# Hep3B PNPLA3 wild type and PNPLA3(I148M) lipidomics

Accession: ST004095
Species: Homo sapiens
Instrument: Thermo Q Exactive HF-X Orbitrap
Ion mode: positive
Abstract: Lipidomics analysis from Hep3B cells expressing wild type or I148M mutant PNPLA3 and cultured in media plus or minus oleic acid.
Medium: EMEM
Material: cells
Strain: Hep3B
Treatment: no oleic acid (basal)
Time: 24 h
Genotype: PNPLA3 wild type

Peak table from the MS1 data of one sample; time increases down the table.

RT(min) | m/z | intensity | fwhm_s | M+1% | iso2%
0.87 | 261.131 | 5.8e6 | 8 | 12 | 1
0.87 | 226.951 | 3.3e6 | 4 | - | -
0.87 | 305.157 | 1.5e6 | 8 | 13 | -
0.87 | 258.110 | 1.3e6 | 8 | 28 | 9
0.87 | 277.105 | 8.5e5 | 6 | - | -
0.87 | 294.939 | 6.4e5 | 5 | - | -
0.87 | 362.926 | 6.4e5 | 6 | - | -
0.87 | 388.254 | 6.1e5 | 11 | - | -
0.87 | 202.180 | 5.9e5 | 10 | 12 | -
0.87 | 430.914 | 5.8e5 | 8 | - | -
0.87 | 349.183 | 5.6e5 | 7 | 16 | -
0.89 | 414.336 | 2.3e6 | 7 | 25 | -
0.89 | 239.149 | 1.8e6 | 13 | 11 | 4
0.89 | 256.175 | 9.5e5 | 14 | 12 | -
0.89 | 300.202 | 7.2e5 | 13 | - | -
0.89 | 231.120 | 7.2e5 | 7 | 13 | -
0.89 | 212.149 | 6.6e5 | 14 | 8 | -
0.89 | 344.228 | 6.3e5 | 13 | 14 | -
0.90 | 213.110 | 8.5e5 | 7 | 11 | -
0.90 | 245.136 | 5.9e5 | 7 | - | -
0.90 | 201.110 | 5.9e5 | 11 | - | -
0.92 | 401.327 | 2.0e6 | 7 | 49 | -
0.92 | 241.104 | 6.3e5 | 7 | - | -
0.94 | 215.125 | 4.7e6 | 7 | 10 | -
0.94 | 209.201 | 3.2e6 | 8 | 15 | -
0.94 | 271.151 | 1.0e6 | 7 | 13 | -
0.94 | 400.319 | 9.9e5 | 10 | 79 | -
0.94 | 285.131 | 6.1e5 | 7 | - | -
0.95 | 398.342 | 5.5e6 | 8 | 32 | 4
0.95 | 257.136 | 2.5e6 | 6 | 13 | -
0.95 | 331.209 | 2.3e6 | 6 | 17 | -
0.95 | 229.141 | 2.0e6 | 6 | 10 | -
0.95 | 233.078 | 2.0e6 | 7 | 12 | -
0.95 | 284.118 | 9.1e5 | 8 | 24 | -
0.95 | 448.233 | 8.6e5 | 10 | 30 | -
0.95 | 431.095 | 7.5e5 | 6 | 30 | -
0.95 | 453.188 | 5.9e5 | 6 | - | -
0.97 | 299.110 | 4.8e6 | 7 | 13 | -
0.97 | 225.139 | 2.5e6 | 9 | 17 | -
0.97 | 251.185 | 1.8e6 | 9 | 17 | -
0.97 | 315.178 | 9.0e5 | 6 | - | -
0.97 | 254.136 | 8.1e5 | 7 | - | -
0.97 | 431.206 | 6.6e5 | 9 | 32 | -
0.97 | 269.136 | 5.6e5 | 7 | - | -
0.98 | 439.353 | 2.4e6 | 7 | 27 | 5
0.98 | 277.128 | 8.8e5 | 8 | 13 | -
0.98 | 207.159 | 8.6e5 | 8 | - | -
0.98 | 309.227 | 6.3e5 | 10 | - | -
0.98 | 224.186 | 6.1e5 | 8 | - | -
0.98 | 294.155 | 6.1e5 | 8 | - | -
1.00 | 261.110 | 5.3e6 | 8 | 14 | -
1.00 | 429.191 | 1.1e6 | 8 | 27 | -
1.03 | 322.186 | 9.5e5 | 8 | - | -
1.05 | 228.196 | 1.6e6 | 9 | 14 | -
1.05 | 259.123 | 1.2e6 | 8 | 19 | -
1.05 | 317.136 | 1.1e6 | 9 | - | -
1.05 | 273.091 | 7.7e5 | 8 | 23 | -
1.05 | 239.128 | 5.7e5 | 8 | - | -
1.06 | 297.133 | 8.6e5 | 12 | - | -
1.06 | 447.201 | 7.3e5 | 8 | - | -
1.08 | 365.316 | 1.6e6 | 11 | - | -
1.08 | 357.956 | 1.4e6 | 7 | 16 | 55
1.09 | 318.191 | 1.1e6 | 9 | 20 | -
1.09 | 340.211 | 5.8e5 | 9 | 20 | -
1.09 | 504.276 | 5.8e5 | 11 | - | -
1.11 | 294.227 | 1.8e6 | 8 | 16 | -
1.11 | 447.257 | 7.6e5 | 10 | - | -
1.11 | 846.441 | 7.5e5 | 8 | - | -
1.13 | 488.264 | 6.7e6 | 10 | 31 | 7
1.13 | 281.138 | 4.7e6 | 10 | - | -
1.13 | 488.300 | 3.5e6 | 10 | 36 | 7
1.13 | 338.253 | 3.1e6 | 9 | 17 | -
1.13 | 514.316 | 2.1e6 | 10 | - | -
1.13 | 343.209 | 1.6e6 | 9 | 17 | -
1.13 | 475.289 | 1.4e6 | 9 | - | -
1.13 | 277.201 | 8.0e5 | 8 | - | -
1.13 | 366.285 | 7.1e5 | 9 | 24 | -
1.13 | 867.371 | 5.9e5 | 8 | - | -
1.14 | 299.183 | 3.0e6 | 8 | 14 | -
1.14 | 321.227 | 1.2e6 | 9 | 21 | -
1.14 | 322.258 | 9.3e5 | 9 | - | -
1.17 | 474.285 | 4.5e6 | 10 | - | -
1.17 | 462.275 | 3.8e6 | 10 | - | -
1.17 | 446.253 | 2.5e6 | 10 | - | -
1.17 | 544.363 | 1.5e6 | 10 | - | -
1.17 | 515.319 | 8.2e5 | 10 | - | -
1.17 | 282.141 | 8.0e5 | 10 | - | -
1.19 | 225.196 | 3.1e6 | 6 | 14 | -
1.19 | 360.180 | 2.5e6 | 8 | 20 | -
1.19 | 461.256 | 1.3e6 | 10 | 13 | -
1.19 | 315.122 | 1.2e6 | 8 | 21 | -
1.19 | 353.078 | 9.8e5 | 9 | 20 | -
1.19 | 455.165 | 9.4e5 | 10 | - | -
1.19 | 473.264 | 8.4e5 | 10 | - | -
1.19 | 751.308 | 7.3e5 | 8 | 38 | -
1.20 | 274.274 | 4.0e6 | 40 | 18 | -
1.20 | 332.149 | 2.6e6 | 8 | 20 | -
1.20 | 331.249 | 1.9e6 | 9 | 22 | -
1.23 | 313.321 | 4.6e6 | 10 | 21 | 3
1.23 | 288.289 | 3.1e6 | 10 | 18 | -
1.23 | 343.295 | 2.3e6 | 8 | 20 | -
1.23 | 240.232 | 9.4e5 | 8 | 15 | -
1.28 | 467.384 | 6.4e5 | 13 | - | -
1.30 | 272.258 | 8.1e5 | 11 | 18 | -
1.31 | 214.253 | 8.2e5 | 7 | 17 | -
1.39 | 306.264 | 4.5e6 | 7 | 16 | 2
1.41 | 230.248 | 1.3e6 | 6 | 16 | -
1.41 | 785.651 | 9.9e5 | 5 | 53 | 16
1.41 | 250.159 | 8.5e5 | 6 | 22 | -
1.44 | 388.212 | 4.1e6 | 10 | - | -
1.44 | 254.248 | 6.7e5 | 10 | 17 | -
1.49 | 360.180 | 2.9e6 | 10 | 22 | 4
1.49 | 288.253 | 2.8e6 | 11 | 18 | -
1.49 | 343.154 | 1.9e6 | 10 | - | -
1.49 | 389.215 | 1.0e6 | 10 | 17 | -
1.49 | 381.110 | 9.9e5 | 10 | 25 | -
1.49 | 387.191 | 7.3e5 | 10 | 27 | -
1.54 | 542.324 | 9.1e5 | 8 | 33 | 8
1.54 | 430.348 | 6.7e5 | 13 | 53 | -
1.55 | 298.274 | 1.7e6 | 7 | 16 | -
1.55 | 280.263 | 1.5e6 | 7 | 23 | -
1.55 | 310.180 | 6.4e5 | 9 | 27 | -
1.57 | 267.172 | 2.7e6 | 10 | 13 | -
1.57 | 264.175 | 8.3e5 | 6 | 22 | -
1.58 | 298.347 | 9.5e5 | 13 | 22 | -
1.60 | 385.273 | 8.7e5 | 6 | 29 | -
1.64 | 371.327 | 6.7e5 | 9 | 22 | -
1.65 | 378.321 | 5.7e5 | 11 | 25 | -
1.67 | 279.159 | 4.9e6 | 11 | 17 | 2
1.67 | 301.141 | 3.6e6 | 11 | 17 | 2
1.67 | 324.217 | 2.4e6 | 11 | 21 | 2
1.67 | 342.167 | 9.0e5 | 11 | 27 | -
1.67 | 317.115 | 7.9e5 | 11 | 19 | 9
1.67 | 579.293 | 5.6e5 | 9 | 40 | -
1.68 | 316.321 | 7.1e5 | 11 | 21 | -
1.68 | 268.263 | 6.9e5 | 11 | 17 | -
1.68 | 286.274 | 6.6e5 | 8 | 20 | -
1.75 | 468.308 | 6.0e6 | 9 | 25 | 5
1.76 | 242.284 | 7.6e5 | 7 | 19 | -
1.79 | 468.389 | 1.0e6 | 30 | 25 | 5
1.79 | 568.340 | 9.8e5 | 11 | 32 | 8
1.81 | 512.416 | 1.6e6 | 46 | 30 | 6
1.81 | 556.442 | 1.4e6 | 47 | - | -
1.82 | 526.293 | 8.5e5 | 7 | 28 | -
1.84 | 393.329 | 5.6e5 | 12 | - | -
1.87 | 544.340 | 2.2e6 | 10 | 33 | 6
1.90 | 452.277 | 8.8e5 | 7 | 27 | -
1.92 | 332.331 | 3.1e6 | 11 | 24 | 3
1.92 | 502.293 | 2.6e6 | 7 | 27 | 5
1.92 | 520.340 | 1.7e6 | 16 | 29 | 6
2.09 | 482.324 | 2.8e6 | 9 | 26 | 5
2.11 | 316.284 | 9.4e5 | 12 | 18 | -
2.12 | 790.588 | 6.2e5 | 43 | - | -
2.14 | 326.378 | 2.3e6 | 14 | 26 | 2
2.14 | 746.562 | 9.4e5 | 65 | 47 | -
2.18 | 330.336 | 9.2e5 | 11 | 23 | -
2.20 | 339.289 | 1.4e6 | 10 | 23 | -
2.25 | 508.340 | 1.2e6 | 11 | 27 | 4
2.26 | 302.305 | 2.2e6 | 11 | 21 | -
2.28 | 703.539 | 5.7e5 | 71 | 23 | -
2.31 | 546.355 | 6.2e5 | 20 | 39 | 9
2.45 | 530.348 | 8.2e5 | 16 | 33 | -
2.45 | 394.353 | 6.1e5 | 28 | - | -
2.47 | 688.520 | 1.2e6 | 15 | 45 | 8
2.47 | 350.326 | 7.9e5 | 23 | 29 | 9
2.48 | 438.379 | 1.1e6 | 34 | 27 | -
2.50 | 644.494 | 1.7e6 | 14 | 36 | -
2.51 | 400.342 | 3.2e6 | 7 | 25 | -
2.51 | 600.468 | 2.2e6 | 13 | 34 | 10
2.51 | 482.405 | 1.8e6 | 65 | - | -
2.53 | 496.420 | 1.4e6 | 83 | 30 | -
2.57 | 556.442 | 3.0e6 | 15 | 29 | -
2.57 | 499.588 | 1.1e6 | 8 | - | -
2.57 | 493.122 | 1.1e6 | 8 | - | -
2.57 | 991.671 | 8.6e5 | 6 | 64 | -
2.57 | 478.329 | 7.6e5 | 12 | 34 | -
2.59 | 429.261 | 9.1e5 | 15 | 38 | -
2.60 | 512.415 | 3.0e6 | 16 | 28 | 5
2.60 | 534.295 | 1.5e6 | 9 | 25 | -
2.60 | 313.273 | 1.5e6 | 8 | 24 | -
2.60 | 496.305 | 1.3e6 | 8 | - | -
2.60 | 502.347 | 8.2e5 | 7 | - | -
2.60 | 286.310 | 6.4e5 | 11 | - | -
2.62 | 436.282 | 7.9e5 | 5 | - | -
2.63 | 476.274 | 1.7e6 | 6 | 30 | -
2.65 | 468.389 | 2.7e6 | 15 | 29 | -
2.68 | 424.363 | 2.2e6 | 13 | 26 | 25
2.68 | 584.473 | 1.5e6 | 70 | 33 | -
2.68 | 351.250 | 6.2e5 | 7 | - | -
2.69 | 760.578 | 6.7e5 | 53 | - | -
2.71 | 492.389 | 1.4e6 | 12 | 31 | -
2.71 | 408.368 | 5.8e5 | 17 | 32 | -
2.72 | 469.313 | 3.3e6 | 15 | 24 | -
2.72 | 544.337 | 2.7e6 | 11 | 28 | 5
2.72 | 380.337 | 1.6e6 | 14 | - | -
2.72 | 363.310 | 1.1e6 | 9 | 14 | -
2.72 | 567.355 | 8.4e5 | 11 | 30 | -
2.72 | 716.551 | 7.9e5 | 77 | 47 | -
2.72 | 535.407 | 5.7e5 | 9 | 26 | -
2.72 | 681.343 | 5.7e5 | 20 | - | -
2.74 | 550.374 | 6.6e5 | 10 | - | -
2.75 | 594.376 | 1.1e6 | 22 | 30 | -
2.75 | 525.859 | 7.4e5 | 10 | - | -
2.75 | 336.311 | 6.4e5 | 13 | - | -
2.75 | 482.314 | 6.0e5 | 9 | - | -
2.75 | 532.977 | 6.0e5 | 11 | - | -
2.77 | 509.334 | 6.6e5 | 8 | 21 | -
2.79 | 486.346 | 1.0e6 | 7 | - | -
2.80 | 360.362 | 1.7e6 | 14 | 25 | -
2.82 | 502.290 | 6.6e5 | 8 | 27 | -
2.88 | 672.525 | 1.0e6 | 97 | - | -
2.88 | 330.300 | 6.2e5 | 11 | 21 | -
2.90 | 420.332 | 1.1e6 | 15 | 27 | -
2.90 | 650.439 | 1.0e6 | 13 | 33 | 9
2.90 | 682.365 | 7.2e5 | 19 | - | -
2.90 | 425.287 | 6.1e5 | 9 | 25 | -
2.93 | 637.305 | 1.3e6 | 9 | 43 | 8
2.94 | 654.332 | 1.6e6 | 9 | 37 | 7
3.02 | 480.345 | 1.6e6 | 14 | 27 | -
3.10 | 622.408 | 6.3e5 | 26 | 44 | 10
3.12 | 603.497 | 8.3e5 | 16 | 84 | -
3.15 | 482.361 | 2.3e6 | 12 | 27 | 5
3.25 | 408.293 | 5.3e6 | 10 | 27 | 3
3.25 | 470.215 | 1.0e6 | 10 | 31 | 47
3.26 | 468.309 | 1.0e6 | 8 | 22 | -
3.31 | 358.368 | 7.9e5 | 12 | 22 | -
3.33 | 536.371 | 8.6e5 | 13 | 31 | 7
3.34 | 508.376 | 6.4e5 | 15 | 36 | -
3.47 | 554.176 | 1.1e6 | 7 | 53 | 36
3.47 | 371.101 | 6.8e5 | 7 | 27 | 16
3.71 | 716.552 | 1.1e6 | 24 | 40 | 9
3.75 | 672.525 | 1.5e6 | 24 | 38 | 9
3.81 | 628.499 | 2.1e6 | 21 | 36 | 8
3.83 | 650.439 | 4.8e6 | 27 | 38 | 8
3.83 | 428.373 | 1.3e6 | 10 | 28 | -
3.86 | 584.473 | 3.0e6 | 18 | 34 | 9
3.92 | 540.447 | 3.5e6 | 18 | 33 | 7
3.97 | 672.420 | 5.9e5 | 12 | 38 | -
3.98 | 562.326 | 1.4e6 | 9 | 32 | 11
3.98 | 530.379 | 7.0e5 | 9 | 29 | -
3.98 | 1047.734 | 6.9e5 | 7 | 50 | 23
3.98 | 352.246 | 6.6e5 | 22 | 29 | -
4.00 | 496.420 | 3.8e6 | 15 | 29 | 7
4.00 | 676.454 | 1.1e6 | 21 | 39 | -
4.00 | 520.878 | 1.0e6 | 8 | - | -
4.00 | 527.898 | 9.8e5 | 9 | - | -
4.04 | 1005.687 | 5.8e5 | 5 | 50 | -
4.06 | 379.281 | 3.0e6 | 13 | 23 | -
4.06 | 504.306 | 2.2e6 | 7 | 26 | 5
4.06 | 341.305 | 1.5e6 | 7 | 26 | -
4.06 | 743.560 | 9.1e5 | 7 | 46 | -
4.06 | 464.314 | 7.4e5 | 7 | 32 | -
4.07 | 452.394 | 2.4e6 | 15 | 26 | -
4.09 | 550.386 | 4.9e6 | 12 | 35 | 7
4.14 | 408.368 | 1.6e6 | 15 | 23 | -
4.14 | 391.341 | 7.8e5 | 13 | 24 | -
4.17 | 508.340 | 1.1e6 | 9 | 26 | -
4.23 | 364.342 | 6.2e5 | 13 | 24 | -
4.53 | 430.364 | 2.4e6 | 13 | 26 | 4
4.53 | 431.384 | 1.8e6 | 13 | 24 | 4
4.53 | 228.196 | 1.3e6 | 14 | 12 | -
4.53 | 408.308 | 1.1e6 | 13 | 23 | 4
4.53 | 538.387 | 1.1e6 | 15 | 28 | 5
4.53 | 226.180 | 1.1e6 | 13 | 11 | -
4.73 | 508.376 | 1.1e6 | 17 | 31 | -
4.93 | 538.386 | 2.6e6 | 13 | 32 | 5
4.93 | 510.392 | 1.5e6 | 16 | 27 | 4
4.93 | 628.194 | 1.3e6 | 7 | 47 | 36
5.01 | 430.364 | 1.3e6 | 14 | 24 | 4
5.01 | 228.196 | 1.2e6 | 13 | 15 | -
5.01 | 431.384 | 1.1e6 | 13 | 29 | -
5.01 | 244.191 | 7.1e5 | 13 | 16 | -
5.39 | 429.210 | 6.4e5 | 13 | 25 | -
5.44 | 352.246 | 5.9e5 | 26 | - | -
5.47 | 739.573 | 9.1e5 | 18 | 41 | 13
5.51 | 666.601 | 1.0e6 | 31 | - | -
5.56 | 746.676 | 3.2e6 | 8 | 58 | 17
5.58 | 745.656 | 4.6e6 | 6 | - | -
5.58 | 723.601 | 3.8e6 | 44 | 53 | 13
5.58 | 725.687 | 7.7e5 | 7 | 40 | -
5.68 | 450.357 | 1.6e6 | 16 | - | -
5.73 | 435.321 | 4.6e6 | 17 | 29 | 6
5.73 | 422.326 | 6.0e5 | 15 | - | -
5.78 | 798.587 | 6.5e6 | 11 | 50 | 17
5.78 | 819.516 | 4.1e6 | 12 | 54 | 24
5.78 | 464.337 | 2.1e6 | 15 | 28 | 5
5.78 | 279.159 | 1.9e6 | 12 | 16 | -
5.78 | 464.373 | 1.3e6 | 16 | 32 | -
5.78 | 520.436 | 1.2e6 | 15 | 34 | 11
5.79 | 209.081 | 2.1e6 | 12 | 14 | -
5.95 | 393.298 | 1.0e6 | 7 | 23 | -
6.06 | 552.402 | 2.6e6 | 15 | 33 | 5
6.12 | 510.355 | 8.0e5 | 7 | 34 | -
6.18 | 746.673 | 3.6e6 | 27 | 56 | 15
6.18 | 718.646 | 1.3e6 | 20 | 50 | 14
6.20 | 699.603 | 1.4e6 | 21 | 49 | -
6.20 | 605.409 | 7.6e5 | 8 | 38 | -
6.20 | 759.672 | 5.8e5 | 17 | - | -
6.21 | 745.657 | 7.4e6 | 18 | - | -
6.21 | 723.601 | 7.2e6 | 19 | 47 | 14
6.21 | 665.598 | 2.1e6 | 25 | 46 | 11
6.21 | 683.608 | 2.0e6 | 24 | 45 | 12
6.21 | 725.688 | 1.7e6 | 20 | 41 | -
6.21 | 739.574 | 1.1e6 | 27 | 50 | 19
6.24 | 926.688 | 5.8e5 | 7 | 91 | -
6.26 | 683.657 | 1.1e6 | 19 | 19 | -
6.29 | 367.336 | 1.1e6 | 8 | 31 | -
6.37 | 401.341 | 1.0e6 | 7 | 30 | -
6.42 | 702.214 | 1.8e6 | 5 | 63 | 53
6.42 | 729.225 | 5.9e5 | 5 | 47 | 42
6.43 | 702.536 | 1.5e6 | 260 | - | -
6.49 | 739.574 | 1.3e6 | 41 | 45 | -
6.51 | 745.656 | 7.4e6 | 81 | - | -
6.51 | 746.671 | 3.7e6 | 12 | 54 | 16
6.51 | 658.510 | 2.0e6 | 261 | - | -
6.51 | 571.461 | 9.4e5 | 107 | - | -
6.53 | 790.589 | 7.2e5 | 94 | - | -
6.56 | 526.431 | 2.4e6 | 394 | - | -
6.56 | 699.603 | 1.7e6 | 77 | - | -
6.57 | 682.654 | 4.9e6 | 75 | - | -
6.57 | 704.633 | 1.5e6 | 75 | 23 | -
6.62 | 703.628 | 5.0e6 | 77 | - | -
6.62 | 614.484 | 2.4e6 | 390 | 36 | -
6.62 | 725.687 | 1.6e6 | 35 | 46 | -
6.62 | 683.657 | 1.2e6 | 75 | 19 | -
6.62 | 527.435 | 8.1e5 | 97 | - | -
6.63 | 570.457 | 2.6e6 | 257 | - | -
6.63 | 482.405 | 1.8e6 | 301 | - | -
6.63 | 438.379 | 8.7e5 | 385 | - | -
6.63 | 759.672 | 6.5e5 | 31 | - | -
6.73 | 681.845 | 6.1e5 | 9 | 97 | -
6.76 | 494.360 | 2.1e6 | 8 | 28 | -
6.89 | 538.423 | 1.6e6 | 15 | 34 | -
6.89 | 859.605 | 1.3e6 | 19 | 57 | -
6.89 | 482.324 | 1.1e6 | 37 | - | -
6.94 | 463.353 | 1.4e6 | 26 | - | -
7.09 | 441.297 | 5.7e6 | 34 | 29 | 5
7.09 | 746.672 | 3.1e6 | 10 | - | -
7.09 | 464.373 | 2.2e6 | 32 | 33 | 7
7.09 | 457.271 | 1.6e6 | 33 | 36 | -
7.10 | 419.315 | 5.2e6 | 28 | 28 | 5
7.10 | 729.650 | 1.4e6 | 32 | 45 | 15
7.10 | 666.601 | 1.2e6 | 77 | - | -
7.10 | 760.692 | 6.8e5 | 51 | 54 | 16
7.12 | 684.612 | 1.1e6 | 77 | - | -
7.15 | 718.646 | 1.7e6 | 73 | 45 | 13
7.16 | 665.598 | 2.5e6 | 78 | - | -
7.16 | 700.607 | 8.9e5 | 76 | - | -
7.16 | 352.246 | 6.9e5 | 10 | 22 | -
7.18 | 683.608 | 2.1e6 | 78 | - | -
7.29 | 338.341 | 2.3e6 | 10 | 22 | -
7.29 | 492.403 | 1.1e6 | 11 | 28 | 8
7.29 | 470.420 | 9.8e5 | 10 | 32 | -
7.29 | 360.323 | 8.4e5 | 10 | 26 | -
7.32 | 746.671 | 2.0e6 | 4 | - | -
7.39 | 647.512 | 6.8e5 | 12 | 48 | -
7.41 | 784.512 | 6.4e5 | 5 | 45 | -
7.45 | 776.232 | 1.3e6 | 5 | 76 | 55
7.48 | 774.710 | 6.0e5 | 17 | - | -
7.51 | 867.517 | 5.1e6 | 6 | 56 | 16
7.51 | 889.499 | 2.7e6 | 6 | 61 | 16
7.51 | 849.506 | 8.3e5 | 6 | 52 | 13
7.51 | 911.481 | 6.5e5 | 6 | 52 | -
7.53 | 729.650 | 1.1e6 | 27 | 51 | 17
7.56 | 606.449 | 1.3e6 | 15 | - | -
7.56 | 772.548 | 6.6e5 | 12 | 62 | -
7.59 | 746.666 | 2.9e6 | 46 | - | -
7.60 | 673.528 | 1.9e6 | 14 | 40 | 11
7.60 | 564.402 | 7.9e5 | 8 | 35 | -
7.62 | 810.528 | 3.9e6 | 7 | 51 | 15
7.62 | 311.258 | 1.8e6 | 7 | 19 | -
7.62 | 793.501 | 1.2e6 | 7 | 43 | 14
7.62 | 815.483 | 6.3e5 | 6 | 42 | -
7.66 | 815.562 | 5.6e5 | 16 | 43 | -
7.70 | 650.475 | 2.3e6 | 16 | 38 | 10
7.71 | 814.559 | 1.1e6 | 16 | - | -
7.71 | 580.434 | 1.0e6 | 12 | 34 | -
7.74 | 538.387 | 1.1e6 | 7 | 31 | -
7.76 | 860.544 | 7.9e5 | 7 | 57 | -
7.87 | 886.559 | 1.6e6 | 6 | 59 | 18
7.93 | 836.544 | 1.9e6 | 10 | 53 | -
7.93 | 337.273 | 8.0e5 | 24 | 22 | -
7.95 | 862.559 | 5.8e5 | 7 | 48 | 17
8.07 | 366.373 | 7.6e5 | 7 | 27 | -
8.14 | 661.528 | 1.4e6 | 12 | 42 | 10
8.23 | 780.554 | 6.7e5 | 14 | 51 | -
8.26 | 824.542 | 1.2e6 | 7 | 55 | 17
8.26 | 822.564 | 1.0e6 | 15 | 56 | -
8.26 | 325.273 | 6.3e5 | 10 | 30 | -
8.29 | 862.559 | 6.2e5 | 16 | 52 | 21
8.31 | 798.564 | 3.4e6 | 21 | 53 | -
8.31 | 886.559 | 2.7e6 | 6 | 49 | 15
8.31 | 387.289 | 7.2e5 | 8 | 29 | -
8.31 | 869.532 | 5.7e5 | 6 | 51 | -
8.36 | 824.580 | 1.1e6 | 32 | 52 | -
8.37 | 676.491 | 2.4e6 | 45 | 43 | -
8.37 | 852.554 | 1.8e6 | 11 | 58 | -
8.40 | 772.550 | 7.7e5 | 18 | 48 | -
8.40 | 719.570 | 7.5e5 | 17 | 48 | -
8.42 | 874.543 | 7.3e5 | 6 | 59 | 15
